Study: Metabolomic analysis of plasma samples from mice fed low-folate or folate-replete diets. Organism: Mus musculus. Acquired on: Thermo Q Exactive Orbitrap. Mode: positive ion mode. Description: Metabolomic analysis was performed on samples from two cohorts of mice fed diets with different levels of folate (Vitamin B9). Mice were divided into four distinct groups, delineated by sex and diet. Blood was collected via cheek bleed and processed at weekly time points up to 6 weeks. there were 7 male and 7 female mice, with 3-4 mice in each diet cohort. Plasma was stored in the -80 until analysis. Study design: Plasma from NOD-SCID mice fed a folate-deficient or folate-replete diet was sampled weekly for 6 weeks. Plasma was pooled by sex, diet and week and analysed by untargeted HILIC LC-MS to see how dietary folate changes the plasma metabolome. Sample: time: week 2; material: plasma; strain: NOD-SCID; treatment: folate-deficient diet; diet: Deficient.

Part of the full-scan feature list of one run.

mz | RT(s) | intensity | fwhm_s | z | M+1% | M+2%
204.107 | 356 | 3.6e5 | 17 | - | - | -
144.102 | 357 | 1.1e6 | 17 | 1 | 9 | -
836.410 | 357 | 4.1e5 | 8 | - | - | -
160.133 | 357 | 4.0e5 | 14 | - | - | -
125.090 | 357 | 2.7e5 | 37 | - | - | -
257.149 | 357 | 2.5e5 | 19 | - | - | -
100.112 | 357 | 2.5e5 | 15 | - | - | -
135.060 | 357 | 2.4e5 | 34 | - | - | -
272.150 | 357 | 1.9e5 | 10 | - | - | -
84.620 | 357 | 1.8e5 | 9 | - | - | -
203.184 | 357 | 1.4e5 | 17 | - | - | -
92.676 | 357 | 9.8e4 | 6 | - | - | -
112.050 | 358 | 6.6e5 | 14 | - | - | -
186.112 | 358 | 3.4e5 | 17 | - | - | -
842.400 | 358 | 2.7e5 | 6 | 3 | 104 | -
131.053 | 358 | 1.8e5 | 14 | - | - | -
121.028 | 358 | 1.7e5 | 23 | - | - | -
87.175 | 358 | 1.7e5 | 9 | - | - | -
227.103 | 358 | 1.3e5 | 13 | - | - | -
121.076 | 358 | 1.3e5 | 10 | - | - | -
168.090 | 360 | 6.6e5 | 16 | - | - | -
167.082 | 360 | 4.5e5 | 13 | - | - | -
829.752 | 360 | 2.5e5 | 30 | - | - | -
199.181 | 360 | 2.1e5 | 72 | - | - | -
192.131 | 360 | 1.5e5 | 22 | - | - | -
250.074 | 360 | 1.5e5 | 14 | - | - | -
171.076 | 360 | 1.2e5 | 5 | - | - | -
161.096 | 360 | 8.7e4 | 16 | - | - | -
116.071 | 361 | 1.0e6 | 17 | - | - | -
204.139 | 361 | 4.1e5 | 12 | - | - | -
271.140 | 361 | 2.8e5 | 11 | - | - | -
212.013 | 361 | 2.2e5 | 26 | - | - | -
105.954 | 361 | 2.0e5 | 124 | - | - | -
136.063 | 361 | 1.8e5 | 16 | - | - | -
92.044 | 361 | 1.7e5 | 35 | - | - | -
92.112 | 361 | 1.4e5 | 12 | - | - | -
240.142 | 361 | 1.3e5 | 27 | - | - | -
154.044 | 361 | 1.3e5 | 33 | - | - | -
92.602 | 361 | 1.3e5 | 27 | - | - | -
835.744 | 362 | 1.2e6 | 29 | - | - | -
